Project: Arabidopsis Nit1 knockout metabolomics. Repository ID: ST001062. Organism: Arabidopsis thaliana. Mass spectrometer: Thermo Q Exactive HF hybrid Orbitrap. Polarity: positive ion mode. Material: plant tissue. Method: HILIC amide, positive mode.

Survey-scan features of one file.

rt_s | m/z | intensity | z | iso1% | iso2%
197 | 174.103 | 2.1e6 | 1 | 11 | -
197 | 418.208 | 1.3e6 | - | - | -
197 | 196.097 | 1.2e6 | - | - | -
197 | 366.213 | 8.4e5 | - | - | -
197 | 83.060 | 2.4e6 | - | - | -
197 | 222.043 | 1.1e6 | - | - | -
197 | 165.128 | 6.7e5 | - | - | -
197 | 133.032 | 3.8e6 | - | - | -
197 | 69.045 | 3.5e6 | - | - | -
197 | 286.275 | 1.5e6 | - | - | -
198 | 151.043 | 3.1e6 | 1 | 7 | 4
198 | 196.064 | 1.8e6 | - | - | -
198 | 176.038 | 1.1e6 | - | - | -
198 | 129.102 | 5.1e6 | 1 | 8 | -
198 | 282.155 | 3.5e6 | 1 | 11 | -
198 | 202.108 | 2.2e6 | - | - | -
198 | 90.055 | 8.1e5 | - | - | -
198 | 130.065 | 5.9e5 | 1 | 13 | -
198 | 163.076 | 5.8e5 | - | - | -
199 | 409.111 | 2.5e6 | 1 | 19 | -
199 | 92.037 | 1.1e6 | - | - | -
199 | 184.097 | 9.0e5 | - | - | -
199 | 202.704 | 8.2e5 | - | - | -
199 | 221.116 | 6.6e5 | - | - | -
199 | 347.061 | 1.8e6 | - | - | -
199 | 103.076 | 1.4e6 | - | - | -
199 | 365.092 | 6.0e5 | - | - | -
199 | 180.087 | 5.7e5 | - | - | -
200 | 86.060 | 1.8e6 | - | - | -
201 | 133.032 | 5.1e6 | - | - | -
201 | 364.088 | 4.1e6 | - | - | -
201 | 225.087 | 1.7e6 | - | - | -
201 | 207.075 | 8.9e5 | - | - | -
203 | 795.232 | 8.0e5 | 1 | 43 | -
203 | 139.076 | 6.6e5 | - | - | -
203 | 175.039 | 4.2e6 | 1 | 9 | -
203 | 86.060 | 3.6e6 | - | - | -
203 | 432.187 | 3.2e6 | 1 | 19 | -
203 | 128.082 | 2.7e6 | - | - | -
203 | 91.054 | 1.5e6 | - | - | -
203 | 119.049 | 1.2e6 | - | - | -
203 | 406.161 | 1.1e6 | - | - | -
203 | 174.076 | 1.1e6 | - | - | -
203 | 224.068 | 9.1e5 | - | - | -
203 | 192.051 | 8.0e5 | - | - | -
203 | 192.042 | 7.9e5 | - | - | -
203 | 97.029 | 7.7e5 | - | - | -
203 | 184.145 | 5.9e5 | - | - | -
204 | 118.065 | 2.1e6 | - | - | -
204 | 135.117 | 1.7e6 | - | - | -
205 | 95.086 | 3.1e6 | - | - | -
205 | 405.232 | 1.2e6 | - | - | -
205 | 209.154 | 9.7e5 | 1 | 13 | -
205 | 432.260 | 9.6e5 | 1 | 32 | -
205 | 179.143 | 8.1e5 | - | - | -
205 | 193.050 | 7.9e5 | - | - | -
205 | 355.103 | 6.7e5 | - | - | -
205 | 427.083 | 5.7e5 | - | - | -
205 | 119.086 | 9.5e5 | - | - | -
206 | 225.149 | 4.1e6 | 1 | 16 | -
206 | 149.096 | 2.3e6 | - | - | -
206 | 148.061 | 1.9e6 | - | - | -
206 | 123.081 | 1.0e6 | - | - | -
206 | 508.155 | 8.7e5 | - | - | -
206 | 164.092 | 6.7e5 | - | - | -
206 | 113.060 | 6.6e5 | - | - | -
206 | 305.150 | 5.7e5 | - | - | -
206 | 88.076 | 3.3e6 | - | - | -
206 | 135.117 | 2.6e6 | 1 | 10 | -
206 | 104.071 | 2.2e6 | - | - | -
206 | 163.112 | 1.9e6 | - | - | -
206 | 161.133 | 1.9e6 | 1 | 13 | -
206 | 445.255 | 1.7e6 | 1 | 25 | -
206 | 359.131 | 1.5e6 | - | - | -
206 | 425.158 | 1.3e6 | 1 | 20 | -
206 | 123.941 | 6.5e5 | - | - | -
207 | 84.045 | 1.5e6 | - | - | -
208 | 156.113 | 1.7e6 | - | - | -
208 | 508.219 | 7.4e5 | 1 | 28 | -
208 | 321.145 | 6.7e5 | - | - | -
208 | 118.065 | 2.1e6 | - | - | -
208 | 189.114 | 9.6e5 | 1 | 12 | -
209 | 344.134 | 6.4e5 | - | - | -
210 | 195.065 | 5.4e5 | - | - | -
210 | 214.102 | 6.4e5 | - | - | -
211 | 783.574 | 1.5e6 | 1 | 57 | -
211 | 478.144 | 1.1e6 | 1 | 28 | -
211 | 380.104 | 6.5e5 | 1 | 37 | -
211 | 568.240 | 6.4e5 | 1 | 28 | -
212 | 538.229 | 4.5e6 | 1 | 28 | 6
212 | 189.128 | 2.5e6 | - | - | -
212 | 268.139 | 1.4e6 | 1 | 10 | -
212 | 241.144 | 1.0e6 | - | - | -
212 | 240.866 | 1.0e6 | - | - | -
212 | 175.076 | 8.4e5 | - | - | -
212 | 117.066 | 6.8e5 | - | - | -
212 | 341.139 | 5.4e5 | 1 | 28 | -
213 | 378.176 | 1.5e6 | 1 | 17 | -
213 | 598.250 | 9.2e5 | 1 | 32 | -
213 | 111.092 | 5.4e5 | - | - | -
213 | 139.915 | 2.7e6 | - | - | -
213 | 139.058 | 8.4e5 | - | - | -
215 | 210.061 | 6.6e5 | - | - | -
215 | 184.061 | 4.3e6 | 1 | 8 | -
215 | 88.076 | 3.1e6 | - | - | -
215 | 296.098 | 1.6e6 | 1 | 12 | -
215 | 120.045 | 1.4e6 | 1 | 8 | -
215 | 274.092 | 1.2e6 | 1 | 12 | -
215 | 289.056 | 8.7e5 | 1 | 14 | -
215 | 147.065 | 6.1e5 | - | - | -
216 | 324.112 | 3.9e6 | - | - | -
216 | 328.143 | 3.9e6 | - | - | -
216 | 131.053 | 3.8e6 | 1 | 6 | -
216 | 229.144 | 2.2e6 | - | - | -
216 | 118.065 | 2.0e6 | - | - | -
216 | 213.149 | 1.5e6 | - | - | -
216 | 160.076 | 1.4e6 | - | - | -
216 | 209.118 | 1.2e6 | 1 | 13 | -
216 | 103.058 | 1.1e6 | - | - | -
216 | 159.044 | 9.8e5 | - | - | -
216 | 130.065 | 8.8e5 | - | - | -
216 | 302.124 | 6.8e5 | - | - | -
216 | 114.055 | 5.7e5 | - | - | -
216 | 834.541 | 3.7e6 | 1 | 49 | -
216 | 573.489 | 3.1e6 | - | - | -
216 | 762.528 | 2.3e6 | 1 | 44 | -
216 | 575.504 | 1.7e6 | - | - | -
216 | 171.138 | 1.5e6 | 1 | 12 | -
216 | 743.487 | 1.5e6 | - | - | -
216 | 764.543 | 1.2e6 | - | - | -
216 | 368.228 | 9.2e5 | - | - | -
216 | 745.502 | 6.3e5 | 1 | 34 | -
217 | 782.570 | 3.6e6 | - | - | -
217 | 778.539 | 3.3e6 | 1 | 46 | -
217 | 758.570 | 2.9e6 | 1 | 48 | 17
217 | 155.143 | 9.6e5 | - | - | -
217 | 350.094 | 6.6e5 | - | - | -
217 | 146.064 | 5.0e6 | - | - | -
218 | 118.065 | 1.9e6 | - | - | -
219 | 88.076 | 3.5e6 | - | - | -
219 | 162.055 | 2.5e6 | 1 | 11 | -
220 | 144.982 | 3.0e6 | - | - | -
221 | 162.055 | 2.2e6 | - | - | -
223 | 146.064 | 4.9e6 | - | - | -
223 | 154.050 | 1.3e6 | 1 | 10 | -
223 | 61.040 | 9.8e5 | - | - | -
225 | 144.982 | 3.2e6 | - | - | -
225 | 118.065 | 1.8e6 | - | - | -
225 | 122.097 | 6.5e5 | - | - | -
225 | 214.085 | 8.3e5 | - | - | -
226 | 757.558 | 1.5e6 | - | - | -
226 | 61.040 | 9.1e5 | - | - | -
226 | 189.128 | 7.2e5 | - | - | -
227 | 146.064 | 4.9e6 | - | - | -
227 | 373.129 | 5.5e5 | 1 | 20 | -
227 | 138.055 | 4.0e6 | - | - | -
227 | 160.076 | 9.6e5 | 1 | 13 | -
227 | 199.097 | 8.5e5 | 1 | 12 | -
227 | 92.037 | 8.1e5 | - | - | -
227 | 233.059 | 6.7e5 | 1 | 11 | -
228 | 124.040 | 1.1e6 | - | - | -
230 | 144.982 | 3.3e6 | - | - | -
230 | 61.040 | 1.0e6 | - | - | -
230 | 163.133 | 2.1e6 | - | - | -
230 | 214.102 | 5.4e5 | - | - | -
231 | 88.076 | 3.6e6 | - | - | -
232 | 130.159 | 1.6e6 | - | - | -
232 | 282.155 | 1.5e6 | 1 | 13 | -
232 | 470.145 | 1.2e6 | 1 | 28 | 5
232 | 84.045 | 1.1e6 | - | - | -
232 | 230.103 | 1.0e6 | 1 | 12 | -
232 | 500.156 | 8.4e5 | 1 | 30 | -
232 | 361.150 | 8.0e5 | - | - | -
232 | 389.158 | 7.6e5 | 1 | 17 | -
233 | 170.118 | 4.1e6 | - | - | -
233 | 303.085 | 6.1e5 | 1 | 15 | -
234 | 85.065 | 6.8e5 | 1 | 8 | -
236 | 144.982 | 3.1e6 | - | - | -
236 | 756.555 | 2.8e6 | - | - | -
237 | 170.118 | 4.2e6 | - | - | -
237 | 118.065 | 1.9e6 | - | - | -
238 | 309.101 | 8.4e5 | 1 | 13 | -
239 | 88.076 | 3.4e6 | - | - | -
240 | 92.037 | 1.2e6 | - | - | -
242 | 325.078 | 6.6e5 | - | - | -
243 | 214.102 | 5.5e5 | - | - | -
244 | 88.076 | 3.5e6 | - | - | -
244 | 381.044 | 8.6e5 | 1 | 15 | -
244 | 84.045 | 8.5e5 | - | - | -
244 | 312.166 | 6.9e5 | 1 | 14 | -
245 | 162.055 | 2.1e6 | 1 | 11 | -
245 | 425.158 | 8.7e5 | 1 | 22 | -
245 | 92.037 | 7.4e5 | 1 | 8 | -
245 | 362.064 | 5.4e5 | - | - | -
246 | 146.064 | 4.7e6 | - | - | -
246 | 118.065 | 1.9e6 | - | - | -
246 | 61.040 | 1.0e6 | - | - | -
247 | 406.208 | 7.9e5 | - | - | -
248 | 88.076 | 3.6e6 | - | - | -
248 | 118.065 | 1.9e6 | - | - | -
